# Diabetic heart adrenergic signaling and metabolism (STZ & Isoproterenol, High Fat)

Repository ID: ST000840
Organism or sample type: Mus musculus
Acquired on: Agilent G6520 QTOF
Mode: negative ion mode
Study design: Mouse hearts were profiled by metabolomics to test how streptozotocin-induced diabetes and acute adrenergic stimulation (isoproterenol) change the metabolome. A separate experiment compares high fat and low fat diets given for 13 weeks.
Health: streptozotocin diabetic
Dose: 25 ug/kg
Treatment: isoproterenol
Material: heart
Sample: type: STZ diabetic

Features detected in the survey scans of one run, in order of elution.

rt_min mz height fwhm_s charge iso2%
9.30 526.028 8.5e2 12 - -
9.32 520.056 2.8e3 18 - -
9.32 360.230 1.3e3 15 - -
9.32 703.954 1.0e3 9 - -
9.32 608.091 8.0e2 18 - -
9.32 872.005 7.9e2 16 - -
9.33 665.051 2.9e3 17 - -
9.33 232.041 2.2e3 18 - -
9.33 556.959 1.6e3 17 - -
9.33 833.100 1.4e3 15 - -
9.33 701.956 1.2e3 15 - -
9.33 381.031 8.1e2 11 - -
9.33 1055.582 7.9e2 19 - -
9.35 628.156 3.7e3 33 - -
9.35 650.129 1.4e3 19 - -
9.35 723.009 1.4e3 16 - -
9.35 364.109 1.3e3 12 - -
9.35 777.535 1.0e3 35 - -
9.35 67.029 9.8e2 24 - -
9.35 682.573 7.9e2 15 - -
9.37 175.082 2.1e3 18 - -
9.37 372.066 1.7e3 16 - -
9.37 650.139 1.5e3 11 - -
9.37 667.051 1.3e3 18 - -
9.37 364.114 1.3e3 13 - -
9.37 725.008 1.2e3 20 - -
9.37 912.112 1.1e3 11 - -
9.37 227.193 8.9e2 25 - -
9.37 657.564 8.9e2 48 - -
9.37 891.046 8.0e2 9 - -
9.38 482.082 3.4e3 21 1 -
9.38 576.014 2.7e3 16 - -
9.38 978.634 2.2e3 25 1 -
9.38 329.079 1.5e3 20 - -
9.38 854.152 1.4e3 14 - -
9.38 379.035 1.2e3 18 - -
9.38 395.096 1.1e3 10 - -
9.38 767.112 1.0e3 9 - -
9.38 708.106 9.9e2 6 - -
9.38 234.039 9.5e2 17 - -
9.38 149.030 9.0e2 15 - -
9.38 402.086 8.5e2 11 - -
9.38 1066.034 8.4e2 13 - -
9.38 893.056 8.0e2 18 - -
9.40 407.967 3.5e3 19 - -
9.40 686.105 3.1e3 16 - -
9.40 409.964 2.6e3 23 - -
9.40 578.011 2.1e3 18 - -
9.40 649.206 2.0e3 15 - -
9.40 707.163 1.7e3 16 - -
9.40 744.062 1.6e3 16 - -
9.40 598.484 1.4e3 48 - -
9.40 568.139 9.3e2 12 - -
9.40 373.989 8.4e2 27 - -
9.40 358.077 8.3e2 15 - -
9.40 256.086 8.3e2 15 - -
9.40 282.955 7.9e2 8 - -
9.40 687.097 7.8e2 9 - -
9.42 429.020 3.6e3 16 - -
9.42 431.016 3.2e3 13 - -
9.42 1053.577 3.1e3 21 1 -
9.42 482.150 2.4e3 14 - -
9.42 561.092 2.2e3 16 - -
9.42 597.069 2.0e3 15 - -
9.42 541.111 2.0e3 17 - -
9.42 525.117 1.9e3 15 - -
9.42 206.011 1.6e3 21 - -
9.42 671.182 1.5e3 10 - -
9.42 547.091 1.5e3 19 - -
9.42 746.059 1.4e3 15 - -
9.42 144.063 1.4e3 14 - -
9.42 262.972 1.3e3 13 - -
9.42 510.180 1.2e3 14 - -
9.42 1111.536 1.1e3 12 1 59
9.42 765.115 1.0e3 13 - -
9.42 796.195 9.7e2 16 - -
9.42 247.040 9.6e2 11 - -
9.42 938.979 8.4e2 82 - -
9.42 658.558 8.3e2 51 - -
9.43 315.111 1.9e3 20 - -
9.43 707.158 1.7e3 13 - -
9.43 150.015 1.6e3 22 - -
9.43 540.110 1.5e3 16 - -
9.43 688.100 1.4e3 17 - -
9.43 183.013 1.4e3 27 - -
9.43 467.922 1.1e3 18 - -
9.43 343.121 1.1e3 7 - -
9.43 395.103 1.1e3 8 - -
9.43 374.058 1.0e3 14 - -
9.43 621.048 9.0e2 11 - -
9.43 802.020 8.5e2 14 - -
9.45 204.018 2.8e3 21 - -
9.45 504.064 1.5e3 21 - -
9.45 400.087 1.4e3 10 - -
9.45 583.074 1.1e3 15 - -
9.45 358.071 1.1e3 14 - -
9.45 657.023 9.1e2 16 - -
9.45 633.972 9.1e2 17 - -
9.45 1111.541 8.8e2 11 - -
9.45 766.046 8.2e2 8 - -
9.45 709.158 7.8e2 4 - -
9.47 599.066 1.9e3 14 - -
9.47 395.044 1.7e3 16 - -
9.47 451.002 1.7e3 17 - -
9.47 486.977 1.3e3 17 - -
9.47 635.969 1.2e3 16 - -
9.47 729.141 1.0e3 9 - -
9.47 708.089 9.8e2 10 - -
9.47 655.028 9.6e2 13 - -
9.48 455.017 1.6e3 11 - -
9.48 263.021 1.6e3 13 - -
9.48 619.050 1.1e3 12 - -
9.48 315.034 9.6e2 24 - -
9.48 562.018 9.2e2 21 - -
9.50 415.029 2.4e3 16 - -
9.50 397.062 2.0e3 17 - -
9.50 540.039 1.8e3 21 - -
9.50 309.216 1.6e3 32 - -
9.50 656.561 1.5e3 81 - -
9.50 488.976 1.5e3 15 - -
9.50 453.001 1.4e3 16 - -
9.50 465.926 1.2e3 18 - -
9.52 260.973 2.3e3 20 - -
9.52 463.032 1.5e3 18 - -
9.52 266.985 1.2e3 23 - -
9.52 284.952 1.1e3 15 - -
9.52 229.967 8.1e2 22 - -
9.53 371.991 2.5e3 28 - -
9.53 472.982 1.2e3 16 - -
9.53 597.994 8.6e2 19 - -
9.55 264.990 3.2e3 21 - -
9.55 354.023 1.3e3 12 - -
9.55 411.977 1.3e3 18 - -
9.55 322.946 1.2e3 19 - -
9.55 289.041 1.1e3 15 - -
9.55 248.968 1.1e3 19 - -
9.57 419.995 1.6e3 15 - -
9.57 172.057 1.6e3 13 - -
9.57 211.074 9.6e2 37 - -
9.57 431.952 8.6e2 12 - -
9.58 312.994 2.8e3 21 - -
9.58 370.951 2.0e3 21 - -
9.58 282.955 1.5e3 17 - -
9.58 332.955 1.5e3 17 - -
9.58 429.948 1.1e3 18 - -
9.58 991.934 9.6e2 36 - -
9.58 253.212 7.9e2 105 - -
9.60 436.921 1.4e3 22 - -
9.60 570.266 1.4e3 19 - -
9.60 390.913 1.3e3 14 - -
9.60 469.935 1.2e3 13 - -
9.60 229.964 1.1e3 9 - -
9.60 289.046 1.0e3 10 - -
9.60 428.908 9.2e2 17 - -
9.60 130.083 8.5e2 47 - -
9.60 271.086 8.1e2 11 - -
9.62 411.981 1.3e3 9 - -
9.62 535.913 9.7e2 10 - -
9.62 599.219 7.9e2 38 - -
9.63 330.960 3.8e3 24 - -
9.63 103.038 3.5e3 15 - -
9.63 388.915 1.8e3 19 - -
9.63 378.964 1.6e3 26 - -
9.63 156.952 1.1e3 11 - -
9.63 446.875 8.1e2 15 - -
9.65 967.530 3.1e3 46 - -
9.65 569.259 2.6e3 16 - -
9.65 376.958 9.5e2 13 - -
9.65 494.876 8.5e2 25 - -
9.67 287.924 2.6e3 27 - -
9.67 590.239 2.1e3 20 - -
9.67 908.518 1.3e3 50 - -
9.67 309.214 1.3e3 21 - -
9.67 375.918 1.1e3 23 - -
9.67 476.915 1.1e3 29 - -
9.67 98.949 9.8e2 40 - -
9.67 593.862 8.2e2 46 - -
9.68 204.060 1.3e3 12 - -
9.68 592.849 9.9e2 40 - -
9.68 138.939 8.7e2 34 - -
9.68 142.017 8.4e2 13 - -
9.68 204.911 8.0e2 8 - -
9.70 204.965 2.1e3 34 - -
9.70 138.052 2.0e3 17 - -
9.70 156.951 1.5e3 26 - -
9.70 406.148 1.1e3 58 - -
9.70 599.225 8.5e2 18 - -
9.72 229.965 1.2e3 19 - -
9.73 907.513 2.1e3 40 - -
9.73 451.847 8.8e2 19 - -
9.73 929.496 8.1e2 16 - -
9.73 989.507 7.8e2 71 1 -
9.75 405.147 2.6e3 55 - -
9.75 327.916 1.9e3 25 - -
9.75 335.928 1.6e3 22 - -
9.75 120.035 9.0e2 27 - -
9.75 272.081 9.0e2 21 - -
9.76 198.958 1.6e3 32 - -
9.76 182.921 1.5e3 18 - -
9.76 329.914 1.2e3 7 - -
